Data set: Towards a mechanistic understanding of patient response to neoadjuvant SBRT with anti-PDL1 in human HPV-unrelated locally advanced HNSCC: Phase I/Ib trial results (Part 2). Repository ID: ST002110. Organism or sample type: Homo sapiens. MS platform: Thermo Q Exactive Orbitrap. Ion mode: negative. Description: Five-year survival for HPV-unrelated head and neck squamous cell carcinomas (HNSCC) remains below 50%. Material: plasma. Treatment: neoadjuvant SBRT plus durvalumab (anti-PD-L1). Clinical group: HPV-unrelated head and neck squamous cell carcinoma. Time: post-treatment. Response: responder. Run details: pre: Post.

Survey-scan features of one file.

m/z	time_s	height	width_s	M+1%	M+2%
96.959	86	1.1e5	61	-	-
203.936	86	8.1e3	29	-	-
118.013	86	7.3e3	36	-	-
94.970	86	6.7e3	23	-	-
117.003	86	4.0e3	4	-	-
204.981	87	1.2e4	6	-	-
106.927	87	7.4e3	17	-	-
174.860	87	6.9e3	8	-	-
159.939	88	5.4e3	4	-	-
257.819	88	4.5e4	33	-	-
181.991	88	2.8e4	6	-	-
270.812	88	7.6e3	19	-	-
136.908	88	6.8e3	29	-	-
353.010	88	6.4e3	17	-	-
234.872	88	6.2e3	8	-	-
118.898	88	6.1e3	5	-	-
225.074	88	6.1e3	3	-	-
172.976	88	4.9e3	5	-	-
302.952	88	4.9e3	6	-	-
68.994	88	4.7e3	4	-	-
140.985	89	5.9e4	49	-	-
272.083	89	6.3e3	3	-	-
86.006	89	5.7e3	9	-	-
96.027	89	5.6e3	20	-	-
322.886	89	5.3e3	4	-	-
177.967	89	5.0e3	8	-	-
201.112	90	3.1e4	9	-	-
201.801	90	1.5e4	16	-	-
132.899	90	1.1e4	39	-	-
220.887	90	7.3e3	27	-	-
292.891	90	5.9e3	3	-	-
115.002	90	5.6e3	5	-	-
116.042	90	4.9e3	6	-	-
171.001	90	4.9e3	4	-	-
197.807	90	1.5e5	23	-	-
99.007	90	1.7e4	21	-	-
163.839	90	1.3e4	23	-	-
179.841	90	1.0e4	22	-	-
73.015	90	8.5e3	41	-	-
188.887	90	6.1e3	26	-	-
